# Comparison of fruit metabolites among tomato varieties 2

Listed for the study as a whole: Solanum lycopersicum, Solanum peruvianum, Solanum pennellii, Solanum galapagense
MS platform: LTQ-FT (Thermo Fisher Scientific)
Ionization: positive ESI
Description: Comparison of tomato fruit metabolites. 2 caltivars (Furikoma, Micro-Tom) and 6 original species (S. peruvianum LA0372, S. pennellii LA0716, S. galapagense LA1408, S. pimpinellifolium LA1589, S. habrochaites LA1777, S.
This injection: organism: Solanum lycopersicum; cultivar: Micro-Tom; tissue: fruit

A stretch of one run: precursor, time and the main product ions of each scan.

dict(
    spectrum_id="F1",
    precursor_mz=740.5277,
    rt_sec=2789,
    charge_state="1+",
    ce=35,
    mass_to_charge=[599.360],
    int=[100]
)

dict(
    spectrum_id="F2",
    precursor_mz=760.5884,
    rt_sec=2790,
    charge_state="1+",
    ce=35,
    mass_to_charge=[439.356, 478.514, 496.165, 497.542, 502.055, 503.398, 504.414, 546.721, 553.555, 575.555, 577.383, 598.214, 599.789, 661.913],
    int=[5, 36, 47, 3, 11, 4, 93, 14, 27, 100, 56, 9, 6, 18]
)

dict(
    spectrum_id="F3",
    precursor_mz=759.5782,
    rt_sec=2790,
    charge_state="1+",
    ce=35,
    mass_to_charge=[265.144, 371.385, 478.426, 479.317, 481.552, 496.364, 497.654, 502.322, 503.479, 520.410, 521.202, 629.988, 722.283, 741.438],
    int=[13, 15, 71, 69, 11, 68, 28, 100, 30, 19, 11, 15, 17, 20]
)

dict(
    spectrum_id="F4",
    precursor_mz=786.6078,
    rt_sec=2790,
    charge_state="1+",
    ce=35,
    mass_to_charge=[333.349, 352.272, 389.454, 421.890, 478.390, 502.410, 504.395, 553.486, 554.251, 601.469, 645.445, 730.183, 767.514, 768.292],
    int=[15, 18, 12, 15, 24, 35, 61, 54, 33, 20, 100, 15, 15, 37]
)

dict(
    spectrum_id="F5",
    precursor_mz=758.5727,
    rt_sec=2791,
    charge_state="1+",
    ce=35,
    mass_to_charge=[277.239, 341.049, 431.417, 496.473, 502.359, 503.408, 519.600, 573.594, 575.584, 615.436, 629.323, 735.534],
    int=[6, 10, 5, 37, 100, 6, 9, 29, 17, 8, 8, 21]
)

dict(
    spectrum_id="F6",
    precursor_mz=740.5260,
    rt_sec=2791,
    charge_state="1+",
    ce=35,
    mass_to_charge=[599.385],
    int=[100]
)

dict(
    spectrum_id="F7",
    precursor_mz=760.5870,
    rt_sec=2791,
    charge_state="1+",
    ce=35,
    mass_to_charge=[427.395, 445.324, 455.261, 456.165, 478.304, 496.155, 497.102, 502.683, 504.505, 521.352, 575.543, 577.677, 619.404, 645.069],
    int=[31, 18, 23, 19, 50, 99, 69, 41, 72, 42, 100, 35, 62, 21]
)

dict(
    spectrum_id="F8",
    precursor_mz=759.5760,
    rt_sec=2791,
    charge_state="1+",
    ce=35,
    mass_to_charge=[218.124, 478.460, 479.456, 480.286, 496.235, 497.478, 502.413, 503.204, 504.744, 520.243, 575.770, 576.525, 599.045, 661.094],
    int=[12, 78, 35, 13, 46, 100, 98, 32, 10, 57, 13, 12, 19, 16]
)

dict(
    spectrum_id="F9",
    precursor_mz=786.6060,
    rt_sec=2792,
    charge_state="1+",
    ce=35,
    mass_to_charge=[478.360, 502.458, 503.227, 504.349, 522.275, 553.987, 601.431, 603.651, 645.493, 659.412, 668.386, 697.598, 768.233, 778.269],
    int=[35, 33, 13, 100, 35, 25, 22, 35, 96, 23, 12, 14, 52, 32]
)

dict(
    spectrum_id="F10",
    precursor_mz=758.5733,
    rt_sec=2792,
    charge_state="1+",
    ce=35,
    mass_to_charge=[478.369, 496.365, 502.424, 504.701, 573.466, 575.421, 597.589, 617.344, 624.736, 659.666, 741.523],
    int=[41, 100, 27, 2, 4, 15, 3, 15, 4, 7, 3]
)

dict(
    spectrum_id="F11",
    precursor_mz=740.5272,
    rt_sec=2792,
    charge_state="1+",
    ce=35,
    mass_to_charge=[599.362],
    int=[100]
)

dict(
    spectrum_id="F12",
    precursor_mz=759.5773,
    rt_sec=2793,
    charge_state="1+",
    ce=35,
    mass_to_charge=[282.150, 478.393, 479.321, 496.413, 497.437, 502.396, 503.407, 519.734, 520.508, 575.488, 576.508, 616.984, 618.286, 741.415],
    int=[12, 100, 42, 56, 53, 96, 28, 17, 20, 12, 20, 16, 28, 18]
)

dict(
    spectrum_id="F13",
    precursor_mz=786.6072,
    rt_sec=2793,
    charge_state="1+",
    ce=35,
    mass_to_charge=[356.206, 389.133, 478.567, 479.528, 502.390, 504.367, 522.042, 553.737, 638.380, 644.488, 645.426, 665.242, 697.376, 768.436],
    int=[10, 7, 7, 8, 9, 52, 24, 100, 6, 11, 35, 12, 23, 20]
)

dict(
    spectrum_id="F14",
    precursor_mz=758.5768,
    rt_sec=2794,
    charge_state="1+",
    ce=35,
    mass_to_charge=[355.113, 455.356, 478.393, 479.234, 496.371, 499.296, 502.496, 520.311, 528.684, 573.828, 617.509, 712.179, 738.867, 741.420],
    int=[5, 15, 71, 6, 100, 6, 78, 7, 4, 4, 10, 4, 7, 8]
)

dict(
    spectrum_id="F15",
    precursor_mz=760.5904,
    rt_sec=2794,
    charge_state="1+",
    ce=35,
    mass_to_charge=[478.270, 480.369, 496.338, 503.497, 504.276, 514.158, 575.377, 577.398, 600.517, 631.142, 638.939, 642.350, 699.353, 737.780],
    int=[72, 52, 40, 71, 94, 39, 100, 22, 16, 37, 17, 16, 22, 18]
)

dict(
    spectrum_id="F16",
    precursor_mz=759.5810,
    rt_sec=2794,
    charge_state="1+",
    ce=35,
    mass_to_charge=[411.269, 466.354, 478.436, 481.203, 496.224, 497.507, 502.199, 503.369, 503.977, 519.328, 520.225, 551.565, 575.425, 599.411],
    int=[23, 14, 13, 7, 25, 11, 7, 100, 13, 12, 26, 9, 21, 7]
)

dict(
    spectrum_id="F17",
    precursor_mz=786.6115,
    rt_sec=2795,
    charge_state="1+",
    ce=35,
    mass_to_charge=[504.394, 522.396, 524.017, 553.789, 554.525, 601.767, 603.532, 645.570, 647.549, 658.958, 697.210, 697.834, 721.999, 768.400],
    int=[28, 32, 9, 100, 11, 8, 13, 60, 10, 8, 20, 8, 9, 27]
)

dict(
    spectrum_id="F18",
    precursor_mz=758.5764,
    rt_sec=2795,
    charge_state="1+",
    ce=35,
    mass_to_charge=[415.133, 478.531, 496.432, 502.408, 520.149, 573.573, 617.169, 729.170],
    int=[17, 20, 100, 73, 32, 20, 10, 35]
)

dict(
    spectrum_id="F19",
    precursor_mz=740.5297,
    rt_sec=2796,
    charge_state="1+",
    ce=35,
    mass_to_charge=[599.406],
    int=[100]
)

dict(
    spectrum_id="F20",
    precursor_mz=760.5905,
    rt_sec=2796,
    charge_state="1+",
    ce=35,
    mass_to_charge=[313.177, 478.447, 496.328, 498.302, 503.939, 504.587, 522.517, 575.600, 577.497, 662.763, 718.750, 736.166, 737.271, 742.213],
    int=[8, 100, 28, 19, 15, 18, 28, 41, 18, 10, 8, 16, 15, 42]
)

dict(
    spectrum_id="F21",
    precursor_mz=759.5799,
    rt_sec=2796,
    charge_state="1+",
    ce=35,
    mass_to_charge=[329.154, 478.368, 479.094, 496.409, 497.133, 502.352, 503.590, 520.412, 575.553, 601.595, 618.712, 632.549, 735.407, 742.439],
    int=[14, 100, 8, 61, 26, 60, 21, 14, 16, 10, 8, 12, 10, 12]
)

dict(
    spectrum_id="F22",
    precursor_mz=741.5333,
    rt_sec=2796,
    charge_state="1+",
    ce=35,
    mass_to_charge=[600.331],
    int=[100]
)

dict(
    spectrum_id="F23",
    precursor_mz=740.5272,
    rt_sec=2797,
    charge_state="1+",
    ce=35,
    mass_to_charge=[599.406],
    int=[100]
)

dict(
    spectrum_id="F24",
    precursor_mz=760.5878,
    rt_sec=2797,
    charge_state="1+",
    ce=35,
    mass_to_charge=[445.336, 455.318, 478.211, 496.245, 497.243, 500.504, 504.141, 547.253, 575.212, 577.960, 599.507, 639.030, 713.598, 742.461],
    int=[16, 16, 64, 100, 29, 23, 67, 31, 33, 31, 19, 28, 22, 29]
)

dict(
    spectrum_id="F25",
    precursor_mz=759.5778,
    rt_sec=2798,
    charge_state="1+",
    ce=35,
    mass_to_charge=[478.184, 479.315, 496.296, 497.255, 501.085, 502.330, 503.103, 519.479, 575.860, 576.566, 596.301, 617.237, 702.336, 739.746],
    int=[62, 22, 58, 39, 30, 100, 20, 25, 23, 10, 15, 18, 12, 13]
)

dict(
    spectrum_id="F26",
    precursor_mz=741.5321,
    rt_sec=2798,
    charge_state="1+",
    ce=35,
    mass_to_charge=[599.475, 600.408],
    int=[11, 100]
)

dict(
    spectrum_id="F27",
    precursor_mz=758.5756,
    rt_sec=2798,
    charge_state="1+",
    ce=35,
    mass_to_charge=[281.053, 443.803, 478.312, 496.277, 501.846, 502.487, 504.586, 520.156, 573.359, 575.656, 617.388, 660.511, 670.021, 716.140],
    int=[13, 16, 57, 100, 58, 42, 32, 20, 27, 14, 22, 16, 13, 25]
)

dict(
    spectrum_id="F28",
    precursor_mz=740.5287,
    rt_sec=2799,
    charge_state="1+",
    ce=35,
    mass_to_charge=[599.418],
    int=[100]
)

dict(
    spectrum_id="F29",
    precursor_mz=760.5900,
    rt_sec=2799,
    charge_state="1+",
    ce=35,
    mass_to_charge=[385.232, 478.393, 496.315, 499.494, 504.544, 547.427, 575.438, 577.514, 600.109, 600.874, 622.393, 639.174, 716.606, 729.435],
    int=[13, 16, 30, 15, 87, 35, 100, 36, 41, 78, 16, 25, 38, 13]
)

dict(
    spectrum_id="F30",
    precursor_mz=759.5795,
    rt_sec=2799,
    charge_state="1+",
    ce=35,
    mass_to_charge=[456.150, 472.698, 478.295, 496.345, 497.474, 502.335, 503.454, 519.357, 520.441, 576.299, 587.807, 599.364, 680.420, 699.877],
    int=[11, 15, 27, 100, 28, 51, 35, 20, 12, 21, 24, 13, 12, 11]
)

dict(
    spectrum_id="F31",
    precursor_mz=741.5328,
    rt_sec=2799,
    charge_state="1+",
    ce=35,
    mass_to_charge=[599.924, 600.537],
    int=[47, 100]
)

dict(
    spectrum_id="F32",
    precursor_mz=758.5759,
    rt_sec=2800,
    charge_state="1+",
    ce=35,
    mass_to_charge=[320.051, 478.475, 479.396, 496.313, 502.226, 520.446, 576.598, 594.555, 630.061, 630.859, 660.265, 683.560, 740.243],
    int=[5, 44, 7, 34, 100, 7, 9, 17, 20, 10, 10, 12, 25]
)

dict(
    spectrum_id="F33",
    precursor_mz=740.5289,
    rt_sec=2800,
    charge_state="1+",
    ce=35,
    mass_to_charge=[599.384],
    int=[100]
)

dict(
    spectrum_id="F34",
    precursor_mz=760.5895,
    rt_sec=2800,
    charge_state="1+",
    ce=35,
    mass_to_charge=[398.169, 422.164, 424.409, 478.504, 485.442, 487.336, 496.146, 502.411, 503.546, 504.455, 560.926, 575.499, 612.486, 707.924],
    int=[8, 9, 28, 31, 13, 8, 100, 21, 18, 56, 11, 81, 15, 8]
)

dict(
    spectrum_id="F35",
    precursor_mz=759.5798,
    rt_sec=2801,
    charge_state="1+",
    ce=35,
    mass_to_charge=[367.410, 474.433, 478.368, 479.221, 496.333, 497.373, 502.433, 503.424, 575.552, 576.817, 599.619, 617.516, 741.291, 749.987],
    int=[23, 35, 56, 57, 60, 73, 100, 80, 45, 27, 28, 34, 20, 14]
)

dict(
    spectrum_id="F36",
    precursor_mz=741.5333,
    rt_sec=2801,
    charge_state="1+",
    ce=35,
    mass_to_charge=[599.559, 600.466],
    int=[37, 100]
)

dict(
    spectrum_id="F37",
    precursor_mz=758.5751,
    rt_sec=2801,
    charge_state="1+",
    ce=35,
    mass_to_charge=[322.277, 377.221, 397.714, 478.466, 496.330, 502.505, 561.448, 573.570, 575.465, 617.380, 700.630, 716.190, 736.396, 739.554],
    int=[9, 4, 26, 100, 59, 54, 24, 19, 7, 36, 13, 21, 23, 14]
)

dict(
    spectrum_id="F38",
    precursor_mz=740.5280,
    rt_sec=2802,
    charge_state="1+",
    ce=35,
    mass_to_charge=[599.387],
    int=[100]
)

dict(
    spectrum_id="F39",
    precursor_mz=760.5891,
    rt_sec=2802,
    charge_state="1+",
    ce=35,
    mass_to_charge=[478.501, 496.482, 498.095, 504.398, 553.646, 575.499, 576.627, 598.632, 599.584, 600.250, 620.799, 699.670, 717.506, 728.875],
    int=[60, 40, 34, 55, 100, 87, 59, 38, 26, 31, 33, 29, 30, 32]
)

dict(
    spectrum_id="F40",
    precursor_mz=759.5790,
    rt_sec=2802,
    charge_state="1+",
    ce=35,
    mass_to_charge=[478.426, 479.490, 481.414, 496.451, 498.663, 502.345, 503.426, 505.281, 575.584, 576.638, 597.644, 599.254, 740.345, 741.407],
    int=[25, 59, 26, 93, 14, 66, 100, 14, 15, 14, 29, 15, 23, 12]
)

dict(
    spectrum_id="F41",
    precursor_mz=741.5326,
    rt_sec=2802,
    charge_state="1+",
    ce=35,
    mass_to_charge=[599.608, 600.549],
    int=[35, 100]
)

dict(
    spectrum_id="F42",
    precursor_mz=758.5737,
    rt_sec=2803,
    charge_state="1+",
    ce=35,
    mass_to_charge=[325.232, 455.317, 459.325, 478.333, 496.283, 500.590, 502.296, 514.350, 520.103, 575.592, 577.231, 616.427, 617.053, 739.887],
    int=[12, 28, 9, 77, 49, 22, 100, 16, 16, 11, 12, 20, 8, 22]
)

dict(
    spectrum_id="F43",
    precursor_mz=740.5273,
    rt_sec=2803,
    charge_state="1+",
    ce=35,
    mass_to_charge=[599.428],
    int=[100]
)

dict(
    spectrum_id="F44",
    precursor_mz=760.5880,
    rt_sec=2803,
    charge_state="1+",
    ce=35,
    mass_to_charge=[478.369, 496.103, 502.845, 504.527, 522.214, 547.307, 575.434, 576.791, 599.393, 600.337, 619.373, 620.208, 734.523, 740.347],
    int=[41, 45, 21, 100, 15, 22, 64, 25, 30, 39, 14, 27, 14, 24]
)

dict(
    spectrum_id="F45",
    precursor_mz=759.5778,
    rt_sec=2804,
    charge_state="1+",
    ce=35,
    mass_to_charge=[460.730, 478.349, 479.417, 496.180, 497.115, 502.508, 503.377, 521.476, 575.558, 576.428, 599.282, 685.273, 698.839, 741.396],
    int=[5, 48, 10, 37, 19, 100, 11, 7, 6, 7, 8, 6, 9, 20]
)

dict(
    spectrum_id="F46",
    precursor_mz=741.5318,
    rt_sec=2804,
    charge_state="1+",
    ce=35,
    mass_to_charge=[599.622, 600.470],
    int=[27, 100]
)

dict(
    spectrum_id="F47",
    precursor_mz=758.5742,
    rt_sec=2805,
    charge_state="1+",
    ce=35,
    mass_to_charge=[429.272, 448.177, 478.543, 496.583, 500.402, 501.783, 502.574, 520.250, 576.283, 599.726, 602.563, 629.533, 722.156],
    int=[10, 36, 23, 11, 9, 100, 53, 52, 11, 45, 10, 20, 19]
)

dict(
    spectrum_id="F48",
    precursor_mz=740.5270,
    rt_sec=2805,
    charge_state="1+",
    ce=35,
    mass_to_charge=[599.413],
    int=[100]
)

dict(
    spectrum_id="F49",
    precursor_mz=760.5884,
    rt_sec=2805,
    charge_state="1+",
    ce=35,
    mass_to_charge=[478.394, 496.229, 497.566, 498.291, 502.329, 504.364, 520.154, 556.123, 575.394, 577.669, 597.657, 600.640, 640.175, 740.095],
    int=[39, 63, 97, 26, 33, 100, 17, 19, 64, 22, 50, 25, 19, 25]
)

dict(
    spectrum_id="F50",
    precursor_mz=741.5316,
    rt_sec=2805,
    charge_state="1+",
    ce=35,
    mass_to_charge=[599.643, 600.529],
    int=[17, 100]
)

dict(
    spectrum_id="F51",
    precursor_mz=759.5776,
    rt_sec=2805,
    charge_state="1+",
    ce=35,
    mass_to_charge=[478.440, 479.420, 496.251, 502.357, 503.531, 575.326, 599.331, 636.315, 643.596, 661.511, 662.861, 704.913, 715.091, 739.986],
    int=[22, 100, 54, 40, 37, 64, 25, 35, 17, 15, 13, 12, 12, 35]
)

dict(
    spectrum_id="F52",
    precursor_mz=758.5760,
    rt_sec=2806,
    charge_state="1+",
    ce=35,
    mass_to_charge=[284.045, 478.452, 481.085, 485.284, 496.397, 502.142, 502.742, 520.218, 521.337, 573.398, 575.587, 617.452, 619.479, 749.440],
    int=[7, 36, 9, 10, 100, 56, 4, 8, 13, 6, 30, 9, 6, 14]
)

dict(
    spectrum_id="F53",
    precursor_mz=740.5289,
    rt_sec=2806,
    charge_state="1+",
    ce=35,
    mass_to_charge=[599.379],
    int=[100]
)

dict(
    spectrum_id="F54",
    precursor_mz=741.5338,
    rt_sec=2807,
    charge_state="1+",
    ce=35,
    mass_to_charge=[599.500, 600.432],
    int=[10, 100]
)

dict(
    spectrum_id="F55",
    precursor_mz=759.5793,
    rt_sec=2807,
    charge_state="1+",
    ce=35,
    mass_to_charge=[478.367, 496.474, 497.117, 503.421, 513.673, 519.395, 575.342, 587.434, 599.788, 604.469, 618.983, 687.781, 735.529, 741.004],
    int=[24, 90, 20, 100, 18, 22, 24, 20, 39, 21, 23, 28, 23, 28]
)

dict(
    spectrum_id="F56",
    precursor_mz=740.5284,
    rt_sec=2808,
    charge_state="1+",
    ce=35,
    mass_to_charge=[599.415],
    int=[100]
)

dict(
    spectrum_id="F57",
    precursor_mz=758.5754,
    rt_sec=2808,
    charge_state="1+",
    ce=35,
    mass_to_charge=[295.211, 412.896, 478.473, 496.315, 502.416, 503.200, 504.466, 555.952, 558.693, 573.288, 596.265, 617.391, 660.449, 695.430],
    int=[4, 15, 100, 61, 23, 5, 7, 12, 35, 11, 7, 27, 3, 4]
)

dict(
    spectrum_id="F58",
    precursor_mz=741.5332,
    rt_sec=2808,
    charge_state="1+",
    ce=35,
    mass_to_charge=[600.308],
    int=[100]
)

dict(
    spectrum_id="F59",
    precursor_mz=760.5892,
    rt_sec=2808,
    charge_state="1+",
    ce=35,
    mass_to_charge=[439.145, 455.353, 478.367, 480.060, 496.425, 503.460, 504.479, 554.627, 575.318, 577.472, 599.448, 600.355, 639.255, 738.353],
    int=[16, 29, 100, 26, 45, 19, 63, 34, 27, 24, 25, 18, 11, 15]
)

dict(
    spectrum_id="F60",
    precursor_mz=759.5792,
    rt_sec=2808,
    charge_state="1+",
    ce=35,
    mass_to_charge=[455.220, 478.266, 479.331, 481.299, 496.306, 497.489, 502.324, 503.376, 520.369, 575.503, 599.284, 629.951, 712.928, 741.487],
    int=[23, 100, 97, 35, 100, 42, 90, 58, 31, 30, 49, 22, 47, 30]
)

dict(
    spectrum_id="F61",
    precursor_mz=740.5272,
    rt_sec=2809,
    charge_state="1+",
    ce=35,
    mass_to_charge=[599.381],
    int=[100]
)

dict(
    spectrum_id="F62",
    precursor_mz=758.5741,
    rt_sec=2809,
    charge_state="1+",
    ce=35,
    mass_to_charge=[281.155, 324.375, 478.492, 496.439, 502.471, 520.660, 575.697, 617.185, 617.823, 629.448, 692.009, 699.605, 740.222, 751.370],
    int=[12, 9, 100, 80, 54, 15, 29, 23, 9, 50, 16, 37, 21, 36]
)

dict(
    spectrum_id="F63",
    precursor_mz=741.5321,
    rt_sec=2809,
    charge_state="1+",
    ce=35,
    mass_to_charge=[599.551, 600.431],
    int=[22, 100]
)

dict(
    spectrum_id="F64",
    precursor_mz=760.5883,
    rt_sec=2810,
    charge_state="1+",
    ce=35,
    mass_to_charge=[455.342, 465.349, 478.379, 479.431, 496.479, 498.497, 502.332, 503.510, 504.370, 522.353, 575.251, 599.690, 631.812, 743.543],
    int=[20, 22, 69, 32, 67, 13, 29, 22, 100, 13, 54, 31, 15, 16]
)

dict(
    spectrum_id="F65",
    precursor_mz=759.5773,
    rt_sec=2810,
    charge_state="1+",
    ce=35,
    mass_to_charge=[478.426, 479.208, 481.258, 496.299, 497.378, 502.335, 503.311, 519.356, 599.513, 603.998, 734.697, 737.268, 740.291, 740.978],
    int=[49, 10, 11, 50, 31, 100, 16, 11, 12, 20, 8, 20, 10, 15]
)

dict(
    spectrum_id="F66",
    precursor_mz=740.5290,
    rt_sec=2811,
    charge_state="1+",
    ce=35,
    mass_to_charge=[599.377],
    int=[100]
)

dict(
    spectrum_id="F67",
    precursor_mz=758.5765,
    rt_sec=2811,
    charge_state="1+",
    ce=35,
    mass_to_charge=[398.135, 432.125, 435.755, 483.216, 496.339, 502.329, 503.590, 573.352, 575.002, 603.705, 617.091, 618.037, 630.088, 653.296],
    int=[8, 5, 16, 8, 39, 100, 6, 13, 11, 5, 7, 5, 23, 11]
)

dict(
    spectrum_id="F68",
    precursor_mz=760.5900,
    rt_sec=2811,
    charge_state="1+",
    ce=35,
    mass_to_charge=[250.168, 305.294, 479.437, 480.506, 496.273, 503.406, 504.539, 575.580, 577.551, 599.358, 619.573, 640.393, 702.242, 738.772],
    int=[25, 18, 16, 18, 53, 21, 89, 100, 21, 16, 16, 25, 37, 17]
)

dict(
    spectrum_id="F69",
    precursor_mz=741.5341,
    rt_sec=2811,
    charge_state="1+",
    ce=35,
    mass_to_charge=[599.585, 600.418],
    int=[16, 100]
)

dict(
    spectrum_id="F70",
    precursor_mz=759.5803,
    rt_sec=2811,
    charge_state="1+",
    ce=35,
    mass_to_charge=[359.421, 478.466, 496.384, 497.332, 502.322, 503.477, 518.501, 520.303, 576.464, 599.563, 638.864, 661.759, 737.162, 740.626],
    int=[17, 51, 97, 46, 100, 33, 15, 38, 13, 29, 21, 14, 30, 15]
)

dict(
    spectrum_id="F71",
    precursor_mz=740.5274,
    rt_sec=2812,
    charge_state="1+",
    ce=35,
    mass_to_charge=[599.401],
    int=[100]
)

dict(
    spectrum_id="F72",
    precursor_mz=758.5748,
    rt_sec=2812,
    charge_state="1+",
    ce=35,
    mass_to_charge=[472.073, 472.939, 478.403, 479.658, 480.348, 496.355, 500.598, 502.360, 503.349, 520.448, 573.576, 657.460, 700.737, 714.785],
    int=[10, 21, 45, 11, 9, 100, 6, 40, 5, 19, 35, 10, 8, 22]
)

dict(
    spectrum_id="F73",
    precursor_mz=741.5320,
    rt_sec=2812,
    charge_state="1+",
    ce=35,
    mass_to_charge=[599.506, 600.446],
    int=[20, 100]
)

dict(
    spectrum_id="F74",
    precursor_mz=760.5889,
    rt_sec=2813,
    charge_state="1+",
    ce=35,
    mass_to_charge=[478.793, 479.662, 496.285, 504.492, 522.253, 575.646, 577.481, 597.930, 599.281, 600.684, 619.320, 641.171, 644.168, 718.362],
    int=[48, 37, 99, 100, 48, 84, 32, 41, 72, 36, 37, 36, 20, 34]
)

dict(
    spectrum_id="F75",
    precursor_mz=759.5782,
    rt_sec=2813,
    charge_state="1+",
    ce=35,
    mass_to_charge=[376.132, 455.178, 460.303, 478.524, 479.396, 481.446, 496.453, 502.389, 503.169, 504.176, 599.217, 631.425, 740.498, 741.276],
    int=[32, 83, 25, 61, 30, 50, 58, 100, 57, 41, 65, 18, 59, 22]
)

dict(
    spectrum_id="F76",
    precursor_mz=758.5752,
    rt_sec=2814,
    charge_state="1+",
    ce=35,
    mass_to_charge=[321.346, 443.297, 472.459, 477.956, 496.430, 501.463, 502.357, 520.542, 553.012, 575.253, 579.212, 609.488, 722.953, 739.618],
    int=[27, 7, 6, 34, 100, 21, 91, 23, 8, 25, 6, 8, 11, 16]
)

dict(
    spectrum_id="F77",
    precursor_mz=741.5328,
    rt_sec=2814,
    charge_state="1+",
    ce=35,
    mass_to_charge=[599.413, 600.420],
    int=[20, 100]
)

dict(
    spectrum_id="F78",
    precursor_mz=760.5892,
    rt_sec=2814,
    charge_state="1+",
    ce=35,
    mass_to_charge=[320.347, 448.482, 455.256, 478.361, 496.311, 497.696, 504.397, 521.461, 553.978, 575.496, 576.459, 600.824, 619.186, 747.010],
    int=[23, 20, 19, 21, 100, 55, 58, 24, 24, 73, 15, 22, 26, 36]
)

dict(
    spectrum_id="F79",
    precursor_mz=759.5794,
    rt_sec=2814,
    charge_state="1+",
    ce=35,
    mass_to_charge=[453.396, 478.354, 479.416, 481.375, 496.343, 497.414, 502.566, 503.463, 521.316, 574.526, 599.591, 627.416, 630.245, 698.011],
    int=[18, 62, 20, 19, 54, 27, 97, 21, 18, 17, 100, 31, 22, 46]
)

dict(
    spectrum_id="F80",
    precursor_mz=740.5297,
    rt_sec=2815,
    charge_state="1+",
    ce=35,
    mass_to_charge=[599.379],
    int=[100]
)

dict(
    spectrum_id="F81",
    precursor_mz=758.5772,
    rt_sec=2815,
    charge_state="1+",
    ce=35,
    mass_to_charge=[254.077, 337.201, 478.442, 479.509, 496.552, 500.544, 502.479, 505.470, 575.613, 616.403, 617.366, 640.788, 740.125, 746.267],
    int=[15, 18, 10, 21, 100, 18, 100, 16, 51, 14, 36, 12, 10, 10]
)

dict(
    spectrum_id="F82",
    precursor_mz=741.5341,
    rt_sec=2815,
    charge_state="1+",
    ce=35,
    mass_to_charge=[600.376],
    int=[100]
)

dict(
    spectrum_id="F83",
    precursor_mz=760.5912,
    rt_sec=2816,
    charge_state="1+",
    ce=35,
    mass_to_charge=[442.908, 445.118, 455.224, 478.244, 479.359, 496.425, 504.474, 547.354, 575.574, 599.400, 600.566, 702.435, 714.715, 742.339],
    int=[21, 14, 12, 17, 12, 44, 23, 19, 100, 17, 15, 31, 13, 24]
)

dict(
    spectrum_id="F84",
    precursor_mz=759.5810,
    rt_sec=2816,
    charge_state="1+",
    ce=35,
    mass_to_charge=[246.113, 393.362, 438.479, 478.473, 479.569, 496.392, 497.452, 498.589, 502.509, 503.339, 598.415, 599.564, 617.224, 740.551],
    int=[13, 16, 17, 31, 47, 100, 50, 23, 50, 57, 18, 27, 13, 14]
)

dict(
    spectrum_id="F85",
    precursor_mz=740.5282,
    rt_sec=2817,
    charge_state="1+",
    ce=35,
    mass_to_charge=[599.389],
    int=[100]
)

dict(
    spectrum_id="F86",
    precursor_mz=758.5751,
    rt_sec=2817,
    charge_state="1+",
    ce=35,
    mass_to_charge=[398.212, 454.080, 478.104, 480.501, 495.780, 497.026, 502.321, 573.657, 596.598, 617.742, 639.480, 644.209, 690.010, 740.263],
    int=[7, 8, 5, 16, 18, 44, 100, 35, 11, 7, 16, 17, 12, 11]
)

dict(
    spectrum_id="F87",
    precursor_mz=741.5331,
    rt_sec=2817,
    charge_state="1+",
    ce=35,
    mass_to_charge=[600.398],
    int=[100]
)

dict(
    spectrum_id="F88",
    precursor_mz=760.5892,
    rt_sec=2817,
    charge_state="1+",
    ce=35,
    mass_to_charge=[448.374, 455.354, 470.065, 478.474, 496.175, 498.190, 503.458, 504.248, 575.552, 599.711, 600.687, 601.670, 734.968, 736.868],
    int=[19, 29, 15, 37, 51, 19, 23, 23, 100, 61, 29, 20, 24, 31]
)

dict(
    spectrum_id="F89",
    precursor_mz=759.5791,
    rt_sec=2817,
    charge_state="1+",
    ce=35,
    mass_to_charge=[280.966, 435.896, 455.333, 478.303, 496.290, 497.368, 502.438, 503.417, 519.298, 535.300, 599.539, 649.328, 717.307, 723.354],
    int=[9, 11, 20, 100, 92, 27, 13, 84, 9, 27, 80, 9, 18, 48]
)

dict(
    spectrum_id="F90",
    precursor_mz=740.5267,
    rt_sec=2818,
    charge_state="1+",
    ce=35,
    mass_to_charge=[599.395],
    int=[100]
)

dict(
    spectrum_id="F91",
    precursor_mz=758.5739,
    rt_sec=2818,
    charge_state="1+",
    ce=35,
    mass_to_charge=[419.062, 443.227, 444.699, 478.394, 496.164, 500.324, 502.329, 503.372, 547.687, 577.633, 629.711, 643.545, 740.496, 743.519],
    int=[9, 10, 3, 9, 100, 12, 42, 3, 11, 9, 13, 7, 3, 8]
)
